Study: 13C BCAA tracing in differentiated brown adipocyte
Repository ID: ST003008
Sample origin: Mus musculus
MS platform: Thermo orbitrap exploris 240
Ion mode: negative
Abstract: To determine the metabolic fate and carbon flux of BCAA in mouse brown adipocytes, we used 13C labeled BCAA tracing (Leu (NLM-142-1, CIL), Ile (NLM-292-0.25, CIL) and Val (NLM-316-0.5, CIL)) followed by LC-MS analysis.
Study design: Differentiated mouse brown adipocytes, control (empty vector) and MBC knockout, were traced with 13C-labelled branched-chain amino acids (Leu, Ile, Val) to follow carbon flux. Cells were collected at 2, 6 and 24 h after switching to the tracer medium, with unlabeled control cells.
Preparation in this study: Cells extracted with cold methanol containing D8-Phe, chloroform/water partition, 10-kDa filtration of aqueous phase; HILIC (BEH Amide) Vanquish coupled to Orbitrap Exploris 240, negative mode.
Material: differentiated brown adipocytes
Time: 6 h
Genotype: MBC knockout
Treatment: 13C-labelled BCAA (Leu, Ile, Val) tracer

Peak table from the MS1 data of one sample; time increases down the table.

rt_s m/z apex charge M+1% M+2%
465 415.0620 3.8e5 - - -
465 497.0653 1.2e5 - - -
465 240.8708 1.1e5 - - -
465 196.0745 7.5e4 - - -
465 335.0128 6.1e4 - - -
466 236.9530 1.7e5 1 11 -
466 220.9833 1.1e5 - - -
466 234.8722 7.0e4 - - -
466 302.9865 6.3e4 - - -
466 180.0639 6.3e4 - - -
467 235.9536 9.2e5 - - -
467 172.9579 8.4e5 - - -
467 313.9311 2.9e5 - - -
467 278.0006 1.9e5 - - -
467 208.9346 1.6e5 - - -
467 223.0200 1.5e5 - - -
467 232.9791 1.4e5 - - -
467 246.9812 1.0e5 - - -
467 196.9943 9.5e4 - - -
467 299.0062 9.4e4 - - -
467 173.9574 9.2e4 1 15 -
467 146.9660 8.8e4 - - -
467 305.0232 7.3e4 - - -
467 210.9317 6.7e4 - - -
467 181.0094 6.6e4 - - -
467 405.0313 6.5e4 - - -
467 237.9501 6.5e4 - - -
468 323.0288 5.9e5 1 12 -
468 132.0303 5.2e5 - - -
468 613.1402 2.4e5 - - -
468 237.8712 7.3e4 - - -
469 294.9350 2.3e5 - - -
469 312.9456 9.1e4 - - -
469 229.0119 8.7e4 - - -
469 401.0056 7.2e4 - - -
470 88.9880 9.2e5 1 3 -
470 155.0018 9.0e5 - - -
470 566.1234 3.8e5 1 32 19
470 216.9575 3.1e5 - - -
470 314.0137 3.0e5 - - -
470 319.0437 1.5e5 - - -
470 603.0749 1.5e5 - - -
470 621.0854 1.1e5 1 37 -
470 301.0330 1.1e5 - - -
470 350.0154 1.0e5 - - -
470 247.9845 8.3e4 - - -
470 315.0123 7.5e4 - - -
470 261.0018 6.2e4 - - -
470 96.9696 7.7e5 - - -
470 443.0461 7.1e5 1 7 -
470 632.1004 6.2e5 - - -
470 192.0180 4.5e5 - - -
470 154.9751 4.3e5 - - -
470 118.9986 4.2e5 - - -
470 654.0824 3.6e5 - - -
470 288.0060 2.6e5 - - -
470 776.0840 1.9e5 - - -
470 798.0659 1.8e5 - - -
470 465.0282 1.7e5 - - -
470 75.0087 1.5e5 - - -
470 174.9374 1.5e5 - - -
470 676.0645 1.1e5 - - -
470 278.9677 1.1e5 - - -
470 307.9966 1.1e5 - - -
470 415.9899 1.1e5 - - -
470 238.9055 1.0e5 - - -
470 452.0363 9.1e4 - - -
470 120.9808 8.8e4 - - -
470 499.0416 8.7e4 - - -
470 306.8571 8.2e4 - - -
470 310.9940 8.0e4 - - -
470 270.9255 7.7e4 - - -
470 487.0102 7.4e4 - - -
470 382.0420 7.0e4 - - -
470 399.0095 6.9e4 - - -
470 351.9687 6.9e4 - - -
470 470.0470 6.6e4 - - -
470 228.9755 6.4e4 - - -
471 205.0353 7.4e5 1 11 -
471 191.0197 4.5e5 1 15 15
471 314.9654 3.5e5 - - -
471 587.0300 3.4e5 1 19 -
471 207.0421 3.4e5 - - -
471 232.9524 2.7e5 - - -
471 288.9498 2.3e5 - - -
471 378.9945 1.9e5 - - -
471 303.0835 1.6e5 - - -
471 310.9299 1.3e5 - - -
471 312.8557 1.3e5 - - -
471 313.9691 1.1e5 - - -
471 309.8561 9.9e4 - - -
471 310.8550 9.8e4 - - -
471 820.0480 8.6e4 - - -
471 312.0192 7.0e4 - - -
471 329.9877 7.0e4 - - -
471 361.0662 6.9e4 - - -
471 166.9751 6.6e4 - - -
472 347.0393 1.4e5 - - -
472 455.0473 1.2e5 - - -
472 396.0163 9.9e4 - - -
472 262.9532 8.2e4 - - -
472 181.9860 7.0e4 - - -
473 297.0036 1.4e5 - - -
473 129.0194 9.9e4 - - -
473 189.0405 9.7e4 - - -
474 289.0679 8.5e5 - - -
474 445.0529 8.4e5 - - -
474 236.0235 3.9e5 1 9 -
474 271.0573 1.7e5 - - -
474 467.0350 1.6e5 - - -
474 273.0382 6.2e4 - - -
475 155.0018 8.9e5 - - -
475 260.0412 1.2e5 - - -
475 359.0638 5.1e5 1 13 -
475 175.0248 2.4e5 - - -
476 441.0672 1.6e5 - - -
476 168.9909 1.1e5 - - -
477 237.9502 8.5e4 - - -
477 247.9900 7.4e4 - - -
478 561.1082 6.4e4 - - -
479 354.0608 9.3e5 1 12 4
479 376.0428 1.9e5 - - -
479 196.9943 1.4e5 - - -
479 173.9574 1.3e5 - - -
479 398.0248 1.1e5 - - -
479 314.9307 8.3e4 - - -
480 588.0753 1.5e5 - - -
480 210.9316 9.2e4 - - -
480 305.0233 9.1e4 - - -
480 278.0006 2.6e5 - - -
480 208.9346 2.2e5 - - -
480 232.9791 1.9e5 - - -
480 146.9660 1.1e5 - - -
480 181.0094 8.1e4 - - -
480 174.9548 7.9e4 - - -
481 313.9311 4.7e5 - - -
481 154.9474 1.6e5 - - -
481 246.9812 1.1e5 - - -
481 263.0126 8.4e4 - - -
481 143.9914 7.1e4 - - -
481 399.9238 6.5e4 - - -
482 232.9247 1.3e5 - - -
482 580.0591 8.6e4 - - -
483 426.0219 4.7e5 1 11 -
483 259.0225 1.8e5 - - -
483 448.0039 1.3e5 - - -
483 204.0149 8.9e4 - - -
484 117.0194 5.3e5 1 10 10
484 161.0091 2.5e5 - - -
484 677.1130 1.3e5 1 24 -
485 166.9750 3.6e5 - - -
485 244.9524 1.6e5 - - -
485 322.0448 8.4e4 - - -
485 205.0353 7.9e5 1 12 -
485 322.9299 7.9e4 - - -
485 322.9577 7.6e4 - - -
485 511.0741 6.2e4 - - -
486 78.9590 6.9e5 - - -
486 310.9576 6.3e5 1 5 -
486 207.0421 4.3e5 - - -
486 254.9004 3.2e5 - - -
486 214.9419 2.5e5 - - -
486 176.9570 2.4e5 - - -
486 258.9602 2.0e5 - - -
486 261.0729 1.6e5 - - -
486 328.9405 1.1e5 - - -
486 155.9784 9.4e4 - - -
486 274.9341 8.9e4 - - -
486 406.9174 8.8e4 - - -
486 233.9521 8.7e4 - - -
486 311.9292 8.7e4 - - -
486 156.9793 6.8e4 - - -
486 370.9238 6.7e4 - - -
486 288.9968 6.5e4 - - -
487 338.0666 2.6e5 - - -
487 194.0297 1.7e5 - - -
487 362.0502 9.0e4 - - -
488 196.9761 5.4e5 - - -
488 247.0572 1.4e5 - - -
488 118.0146 1.1e5 - - -
489 101.0244 3.3e5 - - -
490 317.0281 1.2e5 - - -
490 577.0116 7.9e4 - - -
490 158.9935 7.5e4 - - -
490 112.9856 6.9e5 - - -
490 96.9696 6.3e5 - - -
490 178.9727 2.5e5 - - -
490 260.9758 1.3e5 - - -
490 412.0683 1.0e5 - - -
490 112.0121 6.4e4 - - -
491 111.0088 3.4e5 - - -
491 402.9945 1.4e5 1 12 -
491 189.0042 1.3e5 - - -
491 282.9578 9.5e4 - - -
491 184.0016 8.6e4 - - -
491 292.9947 7.5e4 - - -
491 216.9284 6.6e4 - - -
492 172.9579 8.2e5 - - -
492 173.0091 1.4e5 1 15 18
492 441.0329 1.2e5 - - -
